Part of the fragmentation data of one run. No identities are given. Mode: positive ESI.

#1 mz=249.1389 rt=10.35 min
227.054[151]
230.073[1000]
231.060[718]

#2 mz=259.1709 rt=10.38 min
200.048[145]
240.160[1000]

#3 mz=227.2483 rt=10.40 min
209.086[1000]

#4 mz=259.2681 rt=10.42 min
231.054[1000]

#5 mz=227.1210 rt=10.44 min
210.086[1000]

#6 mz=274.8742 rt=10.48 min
242.054[169]
256.071[1000]
256.188[63]
257.052[289]

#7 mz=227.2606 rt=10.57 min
209.090[1000]

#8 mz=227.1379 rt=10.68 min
209.079[1000]

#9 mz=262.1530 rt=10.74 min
203.055[1000]
218.180[651]
243.080[173]
245.989[390]

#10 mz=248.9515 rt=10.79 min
216.054[1000]
230.054[965]

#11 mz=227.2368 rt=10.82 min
209.086[919]
210.961[1000]

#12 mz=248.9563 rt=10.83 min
202.086[1000]

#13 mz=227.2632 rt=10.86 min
209.049[1000]

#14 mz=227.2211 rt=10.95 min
210.023[1000]

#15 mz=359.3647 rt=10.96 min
282.989[57]
298.148[964]
299.117[327]
306.180[121]
313.961[1000]
316.086[135]
317.301[114]
338.145[45]
338.991[109]
340.145[70]
342.085[122]
344.117[351]
356.027[198]
356.228[110]
357.180[149]

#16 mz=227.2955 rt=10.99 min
208.053[1000]
210.023[934]

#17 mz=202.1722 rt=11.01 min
201.929[1000]

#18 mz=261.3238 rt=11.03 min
200.026[96]
204.774[38]
215.079[1000]
233.066[877]
234.180[108]
243.015[116]

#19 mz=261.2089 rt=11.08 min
215.019[1000]
215.203[148]
233.042[672]
243.149[77]

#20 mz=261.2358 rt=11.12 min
215.060[146]
233.061[1000]
233.239[94]
233.991[34]
243.061[183]

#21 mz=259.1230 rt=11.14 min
202.922[101]
222.897[370]
230.117[1000]
232.116[711]

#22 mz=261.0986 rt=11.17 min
204.959[43]
215.109[1000]
233.042[797]
234.086[156]
242.022[59]
244.023[70]

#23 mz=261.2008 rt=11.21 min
215.046[557]
216.053[91]
233.065[1000]
233.991[84]
243.084[34]
244.011[221]

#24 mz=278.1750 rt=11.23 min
218.928[51]
219.992[188]
232.107[1000]
233.117[88]
242.960[338]
246.054[129]
259.083[195]

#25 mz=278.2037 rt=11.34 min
231.961[580]
245.054[1000]
246.116[414]
259.977[525]

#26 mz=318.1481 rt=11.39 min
258.143[255]
259.157[271]
260.112[52]
276.179[312]
276.287[43]
300.096[71]
303.010[1000]
304.035[112]

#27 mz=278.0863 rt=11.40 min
201.177[41]
213.023[248]
245.211[1000]
247.023[270]
260.060[473]
264.022[134]

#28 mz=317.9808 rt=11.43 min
243.115[41]
258.188[518]
259.107[1000]
260.095[105]
272.054[68]
276.134[856]
288.961[88]
299.336[36]
300.218[55]
301.337[55]
303.029[855]

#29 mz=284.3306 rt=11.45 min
224.117[232]
225.074[1000]
226.079[103]
242.148[667]
243.168[57]
256.064[65]
266.076[137]

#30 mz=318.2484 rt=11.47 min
258.138[252]
258.319[48]
259.091[1000]
259.255[74]
260.124[75]
276.143[685]
277.204[112]
291.180[48]
299.117[61]
300.225[108]
303.060[209]
304.023[55]

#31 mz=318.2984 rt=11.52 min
204.898[44]
231.106[30]
257.054[31]
258.124[172]
259.088[1000]
260.113[149]
276.166[583]
277.106[53]
283.026[90]
300.147[48]
303.044[121]

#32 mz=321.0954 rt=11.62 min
205.090[559]
221.085[146]
224.867[222]
234.961[269]
246.086[186]
248.085[81]
259.928[94]
261.148[333]
262.177[30]
263.117[330]
278.221[1000]
302.088[763]
302.928[258]
303.153[338]
303.929[148]
304.186[122]
305.086[404]

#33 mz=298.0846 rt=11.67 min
210.023[496]
215.930[448]
235.173[443]
236.023[415]
237.001[280]
252.116[77]
252.994[857]
255.117[900]
262.015[294]
265.235[35]
269.115[57]
270.147[164]
279.173[389]
280.065[1000]
281.055[502]
282.117[93]

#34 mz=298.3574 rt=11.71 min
235.992[286]
250.898[167]
270.023[1000]
280.149[493]

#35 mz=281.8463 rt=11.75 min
203.003[135]
215.023[147]
234.992[80]
245.054[32]
254.109[91]
263.016[1000]
264.029[46]

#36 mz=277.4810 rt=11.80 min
221.085[43]
232.057[157]
249.096[1000]
249.227[133]
250.142[149]
260.149[142]

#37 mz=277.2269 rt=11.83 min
204.023[165]
221.178[42]
223.085[68]
230.992[69]
232.054[142]
239.993[120]
247.023[124]
249.087[1000]
250.126[207]
258.133[265]
259.126[159]

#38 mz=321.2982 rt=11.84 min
205.985[46]
246.117[293]
284.991[180]
302.076[541]
302.931[490]
303.126[540]
303.961[262]
304.212[1000]

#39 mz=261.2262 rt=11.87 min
201.899[123]
205.057[100]
215.960[115]
233.098[1000]
233.961[130]
243.960[57]

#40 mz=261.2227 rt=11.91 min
217.054[203]
233.076[1000]
243.022[69]
244.961[209]

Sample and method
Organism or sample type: Salinispora
Mass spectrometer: amaZon X
Preparation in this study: Crude extracts of Salinispora cultures analysed by LC-MS/MS in positive mode on an amaZon X ion-trap instrument.
Study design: Crude extracts of Salinispora isolates recovered from Brazil were profiled by LC-MS/MS to explore their secondary metabolites. The runs are one extract per isolate, with no treatment comparison.
Material: crude extract of culture
Method: positive mode, amaZon X ion trap
Project: Salinispora species from Brazil
